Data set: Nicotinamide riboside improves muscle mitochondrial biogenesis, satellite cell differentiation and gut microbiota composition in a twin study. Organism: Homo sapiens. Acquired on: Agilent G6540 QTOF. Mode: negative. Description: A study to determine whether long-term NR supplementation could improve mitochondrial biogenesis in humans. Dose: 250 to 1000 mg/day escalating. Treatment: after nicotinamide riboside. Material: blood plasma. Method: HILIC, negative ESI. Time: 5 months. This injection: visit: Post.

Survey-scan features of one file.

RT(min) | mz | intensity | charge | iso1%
10.87 | 274.995 | 1.0e3 | - | -
10.87 | 412.991 | 8.4e2 | - | -
10.88 | 423.003 | 1.1e3 | - | -
10.88 | 444.989 | 1.0e3 | - | -
10.88 | 631.013 | 9.9e2 | - | -
10.88 | 652.998 | 8.3e2 | - | -
10.88 | 622.996 | 8.2e2 | - | -
10.89 | 560.992 | 8.9e2 | - | -
10.89 | 290.993 | 8.3e2 | - | -
10.90 | 669.004 | 1.1e3 | - | -
10.90 | 480.999 | 1.1e3 | - | -
10.90 | 508.998 | 1.0e3 | - | -
10.90 | 338.995 | 1.0e3 | - | -
10.90 | 608.999 | 9.9e2 | - | -
10.90 | 827.011 | 8.2e2 | - | -
10.91 | 380.996 | 1.2e3 | - | -
10.91 | 340.995 | 1.0e3 | - | -
10.91 | 745.008 | 9.0e2 | - | -
10.92 | 463.000 | 1.1e3 | - | -
10.92 | 376.994 | 1.1e3 | - | -
10.92 | 743.006 | 9.4e2 | - | -
10.92 | 531.000 | 9.3e2 | - | -
10.92 | 434.992 | 9.2e2 | - | -
10.92 | 587.005 | 9.0e2 | - | -
10.93 | 699.003 | 9.9e2 | - | -
10.93 | 700.991 | 9.1e2 | - | -
10.93 | 679.004 | 8.8e2 | - | -
10.93 | 687.000 | 8.5e2 | - | -
10.94 | 644.994 | 1.1e3 | - | -
10.94 | 582.998 | 1.0e3 | - | -
10.94 | 458.993 | 1.0e3 | - | -
10.94 | 348.992 | 9.9e2 | - | -
10.94 | 386.991 | 9.5e2 | - | -
10.94 | 316.984 | 8.9e2 | - | -
10.94 | 685.007 | 8.7e2 | - | -
10.95 | 350.989 | 1.3e3 | - | -
10.95 | 584.997 | 9.4e2 | - | -
10.95 | 628.997 | 8.6e2 | - | -
10.95 | 774.998 | 8.3e2 | - | -
10.95 | 328.987 | 8.3e2 | - | -
10.96 | 354.993 | 9.5e2 | - | -
10.96 | 420.998 | 9.1e2 | - | -
10.96 | 753.003 | 8.8e2 | - | -
10.97 | 551.001 | 1.2e3 | - | -
10.97 | 504.993 | 1.1e3 | - | -
10.97 | 597.002 | 1.0e3 | - | -
10.97 | 614.997 | 1.0e3 | - | -
10.97 | 370.994 | 1.0e3 | - | -
10.97 | 580.999 | 9.5e2 | - | -
10.97 | 661.002 | 9.4e2 | - | -
10.97 | 811.007 | 9.4e2 | - | -
10.97 | 410.993 | 8.4e2 | - | -
10.98 | 406.991 | 1.2e3 | - | -
10.98 | 296.996 | 1.2e3 | - | -
10.98 | 488.989 | 1.0e3 | - | -
10.98 | 570.995 | 9.5e2 | - | -
10.98 | 777.002 | 8.4e2 | - | -
10.99 | 436.994 | 1.2e3 | - | -
10.99 | 378.997 | 1.2e3 | - | -
10.99 | 334.989 | 1.1e3 | - | -
10.99 | 352.989 | 1.0e3 | - | -
10.99 | 692.994 | 1.0e3 | - | -
10.99 | 622.990 | 1.0e3 | - | -
10.99 | 556.995 | 1.0e3 | - | -
10.99 | 850.998 | 8.9e2 | - | -
10.99 | 736.997 | 8.6e2 | - | -
10.99 | 1055.009 | 8.6e2 | - | -
10.99 | 905.004 | 8.4e2 | - | -
11.00 | 332.996 | 1.3e3 | - | -
11.00 | 454.997 | 1.2e3 | - | -
11.00 | 278.991 | 1.0e3 | - | -
11.00 | 719.000 | 1.0e3 | - | -
11.00 | 517.004 | 1.0e3 | - | -
11.00 | 629.008 | 1.0e3 | - | -
11.00 | 284.997 | 1.0e3 | - | -
11.00 | 526.998 | 9.9e2 | - | -
11.00 | 462.995 | 9.7e2 | - | -
11.00 | 797.006 | 9.2e2 | - | -
11.00 | 851.017 | 9.2e2 | - | -
11.00 | 735.008 | 9.1e2 | - | -
11.00 | 206.991 | 8.9e2 | - | -
11.00 | 250.994 | 8.7e2 | - | -
11.00 | 723.001 | 8.6e2 | - | -
11.00 | 813.001 | 8.4e2 | - | -
11.00 | 590.991 | 8.2e2 | - | -
11.01 | 758.996 | 1.1e3 | - | -
11.01 | 412.998 | 1.1e3 | - | -
11.01 | 558.998 | 1.0e3 | 1 | 48
11.01 | 601.000 | 1.0e3 | - | -
11.01 | 619.003 | 9.1e2 | - | -
11.01 | 593.001 | 9.0e2 | - | -
11.01 | 428.991 | 8.5e2 | - | -
11.02 | 416.997 | 1.2e3 | - | -
11.02 | 291.005 | 1.1e3 | - | -
11.02 | 665.000 | 1.1e3 | - | -
11.02 | 771.005 | 1.1e3 | - | -
11.02 | 739.006 | 9.4e2 | - | -
11.02 | 674.999 | 9.1e2 | - | -
11.02 | 254.988 | 8.5e2 | - | -
11.03 | 727.003 | 1.2e3 | - | -
11.03 | 404.998 | 1.1e3 | - | -
11.03 | 392.994 | 1.1e3 | - | -
11.03 | 380.991 | 1.1e3 | - | -
11.03 | 693.001 | 9.7e2 | - | -
11.03 | 272.996 | 9.3e2 | - | -
11.03 | 246.983 | 8.6e2 | - | -
11.04 | 466.994 | 1.3e3 | - | -
11.04 | 330.992 | 1.1e3 | - | -
11.04 | 773.001 | 1.0e3 | - | -
11.04 | 302.989 | 9.7e2 | - | -
11.04 | 588.999 | 9.6e2 | - | -
11.04 | 328.985 | 9.3e2 | - | -
11.05 | 487.000 | 1.1e3 | - | -
11.05 | 560.998 | 1.1e3 | - | -
11.05 | 586.998 | 1.1e3 | - | -
11.05 | 604.999 | 1.0e3 | - | -
11.05 | 320.995 | 1.0e3 | - | -
11.05 | 663.004 | 9.3e2 | - | -
11.05 | 1009.003 | 8.3e2 | - | -
11.06 | 354.996 | 1.3e3 | - | -
11.06 | 434.996 | 1.2e3 | - | -
11.06 | 519.003 | 1.1e3 | - | -
11.06 | 629.000 | 8.9e2 | - | -
11.06 | 557.005 | 8.7e2 | - | -
11.07 | 540.995 | 1.2e3 | - | -
11.07 | 620.999 | 1.1e3 | - | -
11.07 | 362.992 | 1.1e3 | - | -
11.07 | 304.990 | 1.0e3 | - | -
11.07 | 775.006 | 9.8e2 | - | -
11.07 | 753.012 | 8.3e2 | - | -
11.07 | 983.015 | 8.1e2 | - | -
11.08 | 474.996 | 1.3e3 | - | -
11.08 | 448.997 | 1.1e3 | - | -
11.08 | 596.996 | 1.1e3 | - | -
11.08 | 574.994 | 1.1e3 | - | -
11.08 | 518.995 | 1.0e3 | - | -
11.08 | 478.995 | 1.0e3 | - | -
11.08 | 510.996 | 9.8e2 | - | -
11.08 | 701.000 | 9.5e2 | - | -
11.08 | 603.000 | 9.4e2 | - | -
11.08 | 715.002 | 9.2e2 | - | -
11.08 | 895.002 | 9.1e2 | - | -
11.09 | 649.004 | 1.1e3 | - | -
11.09 | 442.991 | 1.0e3 | - | -
11.09 | 921.005 | 1.0e3 | - | -
11.09 | 789.006 | 1.0e3 | - | -
11.09 | 677.001 | 9.4e2 | - | -
11.09 | 839.004 | 9.3e2 | - | -
11.09 | 260.996 | 9.2e2 | - | -
11.09 | 633.005 | 9.1e2 | - | -
11.09 | 792.999 | 8.2e2 | - | -
11.10 | 494.990 | 1.2e3 | - | -
11.10 | 274.991 | 1.1e3 | - | -
11.10 | 873.008 | 1.0e3 | - | -
11.10 | 412.991 | 9.6e2 | - | -
11.10 | 851.009 | 9.6e2 | - | -
11.10 | 224.996 | 8.9e2 | - | -
11.11 | 546.998 | 1.3e3 | - | -
11.11 | 306.998 | 1.2e3 | - | -
11.11 | 262.994 | 1.1e3 | - | -
11.11 | 731.001 | 1.1e3 | - | -
11.11 | 508.995 | 1.1e3 | - | -
11.11 | 617.000 | 1.1e3 | - | -
11.11 | 452.997 | 1.1e3 | - | -
11.11 | 773.004 | 1.1e3 | - | -
11.11 | 684.998 | 1.0e3 | - | -
11.11 | 825.011 | 9.9e2 | - | -
11.11 | 236.996 | 8.7e2 | - | -
11.11 | 310.992 | 8.6e2 | - | -
11.11 | 328.992 | 8.5e2 | - | -
11.11 | 849.004 | 8.4e2 | - | -
11.11 | 643.002 | 8.4e2 | - | -
11.12 | 402.994 | 1.1e3 | - | -
11.12 | 642.993 | 1.0e3 | - | -
11.12 | 310.996 | 9.2e2 | - | -
11.12 | 871.009 | 8.8e2 | - | -
11.12 | 971.006 | 8.8e2 | - | -
11.12 | 891.005 | 8.5e2 | - | -
11.13 | 747.006 | 9.6e2 | - | -
11.13 | 403.002 | 9.1e2 | - | -
11.13 | 330.998 | 8.5e2 | - | -
11.13 | 927.009 | 8.5e2 | - | -
11.13 | 893.007 | 8.4e2 | - | -
11.13 | 246.999 | 8.3e2 | - | -
11.14 | 584.994 | 1.3e3 | - | -
11.14 | 704.999 | 1.2e3 | - | -
11.14 | 863.005 | 1.1e3 | - | -
11.14 | 729.004 | 1.1e3 | - | -
11.14 | 813.006 | 1.1e3 | - | -
11.14 | 660.996 | 9.8e2 | - | -
11.14 | 386.996 | 9.8e2 | - | -
11.14 | 929.006 | 8.7e2 | - | -
11.15 | 346.996 | 1.3e3 | - | -
11.15 | 526.998 | 1.2e3 | - | -
11.15 | 510.999 | 1.1e3 | - | -
11.15 | 803.005 | 1.1e3 | - | -
11.15 | 688.997 | 1.0e3 | - | -
11.15 | 703.007 | 1.0e3 | - | -
11.15 | 321.000 | 9.4e2 | - | -
11.15 | 853.014 | 9.1e2 | - | -
11.15 | 829.006 | 8.8e2 | - | -
11.16 | 538.995 | 1.3e3 | - | -
11.16 | 508.999 | 1.3e3 | - | -
11.16 | 292.989 | 1.2e3 | - | -
11.16 | 340.996 | 1.2e3 | - | -
11.16 | 821.007 | 1.1e3 | - | -
11.16 | 662.998 | 1.1e3 | - | -
11.16 | 628.999 | 1.1e3 | - | -
11.16 | 428.993 | 1.0e3 | - | -
11.16 | 825.002 | 1.0e3 | - | -
11.16 | 947.007 | 1.0e3 | - | -
11.16 | 941.002 | 9.9e2 | - | -
11.16 | 865.010 | 9.9e2 | 1 | 57
11.16 | 817.010 | 9.7e2 | - | -
11.16 | 364.993 | 8.5e2 | - | -
11.17 | 506.993 | 1.2e3 | - | -
11.17 | 529.000 | 1.2e3 | - | -
11.17 | 588.997 | 1.2e3 | - | -
11.17 | 366.994 | 1.1e3 | - | -
11.17 | 346.992 | 1.1e3 | - | -
11.17 | 290.988 | 1.0e3 | - | -
11.18 | 420.996 | 1.3e3 | - | -
11.18 | 498.998 | 1.3e3 | - | -
11.18 | 370.997 | 1.2e3 | - | -
11.18 | 697.001 | 1.2e3 | - | -
11.18 | 562.999 | 1.2e3 | - | -
11.18 | 524.998 | 1.1e3 | - | -
11.18 | 833.006 | 1.0e3 | - | -
11.18 | 951.010 | 8.7e2 | - | -
11.18 | 885.006 | 8.2e2 | - | -
11.18 | 815.006 | 8.2e2 | - | -
11.19 | 587.005 | 1.2e3 | - | -
11.19 | 701.004 | 1.2e3 | - | -
11.19 | 793.008 | 1.1e3 | - | -
11.19 | 302.988 | 1.1e3 | - | -
11.19 | 564.992 | 1.1e3 | - | -
11.19 | 414.997 | 1.0e3 | - | -
11.20 | 602.998 | 1.3e3 | - | -
11.20 | 322.997 | 1.2e3 | - | -
11.20 | 474.990 | 1.2e3 | - | -
11.20 | 765.003 | 1.1e3 | - | -
11.20 | 761.005 | 1.0e3 | - | -
11.20 | 745.002 | 1.0e3 | - | -
11.20 | 607.000 | 1.0e3 | - | -
11.20 | 809.002 | 9.2e2 | - | -
11.20 | 759.001 | 8.6e2 | - | -
11.21 | 575.002 | 1.3e3 | - | -
11.21 | 508.993 | 1.2e3 | - | -
11.21 | 543.003 | 1.2e3 | - | -
11.21 | 298.996 | 1.2e3 | - | -
11.21 | 398.998 | 1.1e3 | - | -
11.21 | 661.007 | 1.1e3 | - | -
11.21 | 553.001 | 1.1e3 | - | -
11.21 | 781.003 | 1.1e3 | - | -
11.21 | 410.989 | 1.0e3 | - | -
11.21 | 576.990 | 1.0e3 | - | -
11.21 | 783.005 | 9.7e2 | - | -
11.21 | 777.008 | 9.3e2 | - | -
11.21 | 785.000 | 9.2e2 | - | -
11.21 | 763.004 | 9.1e2 | - | -
11.21 | 903.008 | 8.6e2 | - | -
11.22 | 683.001 | 1.2e3 | - | -
11.22 | 378.997 | 1.2e3 | - | -
11.22 | 438.997 | 1.2e3 | - | -
11.22 | 767.003 | 1.1e3 | - | -
11.22 | 715.002 | 1.0e3 | - | -
11.22 | 725.003 | 9.7e2 | - | -
11.23 | 360.995 | 1.3e3 | - | -
11.23 | 494.996 | 1.2e3 | - | -
11.23 | 384.996 | 1.2e3 | - | -
11.23 | 372.997 | 1.2e3 | - | -
11.23 | 769.007 | 1.1e3 | - | -
11.23 | 354.992 | 1.1e3 | - | -
11.23 | 819.006 | 1.0e3 | - | -
11.23 | 877.007 | 9.9e2 | - | -
11.23 | 907.012 | 9.6e2 | - | -
11.23 | 1001.005 | 9.2e2 | - | -
11.23 | 883.007 | 8.8e2 | - | -
11.23 | 973.008 | 8.5e2 | - | -
11.24 | 613.000 | 1.2e3 | - | -
11.24 | 280.984 | 1.2e3 | - | -
11.24 | 658.999 | 1.2e3 | - | -
11.24 | 657.000 | 1.0e3 | - | -
11.24 | 858.996 | 9.9e2 | - | -
11.24 | 849.003 | 9.5e2 | - | -
11.24 | 638.998 | 9.3e2 | - | -
11.25 | 705.000 | 1.3e3 | - | -
11.25 | 707.001 | 1.2e3 | - | -
11.25 | 330.994 | 1.0e3 | - | -
11.25 | 821.001 | 1.0e3 | - | -
11.25 | 402.995 | 1.0e3 | - | -
11.25 | 702.997 | 9.7e2 | - | -
11.25 | 852.999 | 9.4e2 | - | -
11.25 | 240.992 | 9.1e2 | - | -
11.25 | 845.007 | 9.1e2 | - | -
11.25 | 947.019 | 8.1e2 | - | -
11.26 | 577.000 | 1.3e3 | - | -
11.26 | 594.995 | 1.2e3 | - | -
11.26 | 430.998 | 1.2e3 | - | -
11.26 | 837.005 | 9.7e2 | - | -
11.26 | 857.004 | 9.5e2 | - | -
11.26 | 828.995 | 8.4e2 | - | -
11.27 | 456.989 | 1.2e3 | - | -
11.27 | 316.992 | 1.2e3 | - | -
11.27 | 574.996 | 1.0e3 | - | -
11.27 | 628.994 | 9.8e2 | - | -
11.27 | 937.005 | 8.2e2 | - | -
11.29 | 665.000 | 1.3e3 | - | -
11.29 | 618.996 | 1.1e3 | - | -
11.29 | 644.996 | 1.1e3 | - | -
11.29 | 709.001 | 1.0e3 | - | -
11.29 | 362.992 | 1.0e3 | - | -
11.29 | 288.995 | 1.0e3 | - | -
11.29 | 941.005 | 8.5e2 | - | -
11.30 | 398.991 | 1.2e3 | - | -
11.30 | 412.996 | 1.2e3 | - | -
11.30 | 717.001 | 1.2e3 | - | -
11.30 | 310.991 | 1.1e3 | - | -
11.30 | 689.001 | 1.1e3 | - | -
11.30 | 404.996 | 1.1e3 | - | -
11.31 | 642.999 | 1.2e3 | - | -
11.31 | 629.005 | 1.2e3 | - | -
11.31 | 663.001 | 1.2e3 | - | -
11.31 | 586.997 | 1.2e3 | - | -
11.31 | 352.988 | 1.1e3 | - | -
11.31 | 380.996 | 1.1e3 | - | -
11.31 | 266.991 | 9.4e2 | - | -
11.31 | 734.991 | 8.3e2 | - | -
11.31 | 911.010 | 8.2e2 | - | -
11.31 | 979.013 | 8.1e2 | - | -
11.32 | 373.001 | 1.3e3 | - | -
11.32 | 259.000 | 1.2e3 | - | -
11.32 | 524.995 | 1.1e3 | - | -
11.32 | 692.998 | 1.0e3 | - | -
11.32 | 791.009 | 9.3e2 | - | -
11.32 | 953.009 | 8.6e2 | - | -
11.32 | 304.996 | 8.5e2 | - | -
11.33 | 338.998 | 1.3e3 | - | -
11.33 | 544.988 | 1.2e3 | - | -
11.33 | 306.994 | 1.2e3 | - | -
11.33 | 438.993 | 1.2e3 | - | -
11.33 | 280.987 | 1.2e3 | - | -
11.33 | 620.999 | 1.1e3 | - | -
11.33 | 236.981 | 1.1e3 | - | -
11.33 | 779.003 | 1.0e3 | - | -
11.33 | 600.994 | 1.0e3 | - | -
11.33 | 897.008 | 1.0e3 | - | -
11.33 | 781.011 | 1.0e3 | - | -
11.33 | 876.999 | 9.1e2 | - | -
11.33 | 284.995 | 9.0e2 | - | -
11.33 | 957.007 | 9.0e2 | - | -
11.33 | 931.012 | 8.7e2 | - | -
11.33 | 855.016 | 8.1e2 | - | -
11.33 | 999.009 | 8.1e2 | - | -
11.34 | 460.994 | 1.2e3 | - | -
11.34 | 594.992 | 1.2e3 | - | -
11.34 | 386.993 | 1.1e3 | - | -
11.34 | 302.990 | 1.0e3 | - | -
11.34 | 513.001 | 9.8e2 | - | -
11.34 | 955.012 | 9.0e2 | - | -
11.34 | 965.003 | 8.6e2 | - | -
11.34 | 933.007 | 8.6e2 | - | -
11.34 | 941.015 | 8.5e2 | - | -
11.34 | 212.995 | 8.3e2 | - | -
11.35 | 624.999 | 1.2e3 | - | -
11.35 | 436.994 | 1.2e3 | - | -
11.35 | 242.989 | 1.1e3 | - | -
11.35 | 823.002 | 1.0e3 | - | -
11.35 | 959.008 | 8.9e2 | - | -
11.36 | 761.010 | 1.2e3 | - | -
11.36 | 424.993 | 1.2e3 | - | -
11.36 | 669.004 | 1.0e3 | - | -
11.36 | 278.992 | 9.8e2 | - | -
11.36 | 735.000 | 9.7e2 | - | -
11.36 | 334.988 | 9.7e2 | - | -
11.36 | 252.992 | 9.4e2 | - | -
11.36 | 240.990 | 9.2e2 | - | -
11.36 | 1019.008 | 8.2e2 | - | -
11.36 | 328.994 | 8.1e2 | - | -
11.37 | 753.003 | 1.2e3 | - | -
11.37 | 654.999 | 1.2e3 | - | -
11.37 | 873.004 | 1.1e3 | - | -
11.37 | 404.992 | 1.1e3 | - | -
11.37 | 841.004 | 1.1e3 | - | -
11.37 | 687.002 | 1.1e3 | - | -
11.37 | 861.004 | 8.9e2 | - | -
11.37 | 968.999 | 8.5e2 | - | -
11.38 | 226.995 | 1.2e3 | - | -
11.38 | 826.996 | 1.0e3 | - | -
11.38 | 247.000 | 1.0e3 | - | -
11.38 | 334.993 | 9.9e2 | - | -
11.38 | 792.997 | 8.5e2 | - | -
11.39 | 470.991 | 1.2e3 | - | -
11.39 | 388.996 | 1.2e3 | - | -
11.39 | 713.001 | 1.2e3 | - | -
11.39 | 611.001 | 1.1e3 | - | -
11.39 | 849.001 | 1.1e3 | - | -
11.39 | 815.001 | 9.0e2 | - | -
11.39 | 1013.017 | 8.4e2 | - | -
11.39 | 915.002 | 8.2e2 | - | -
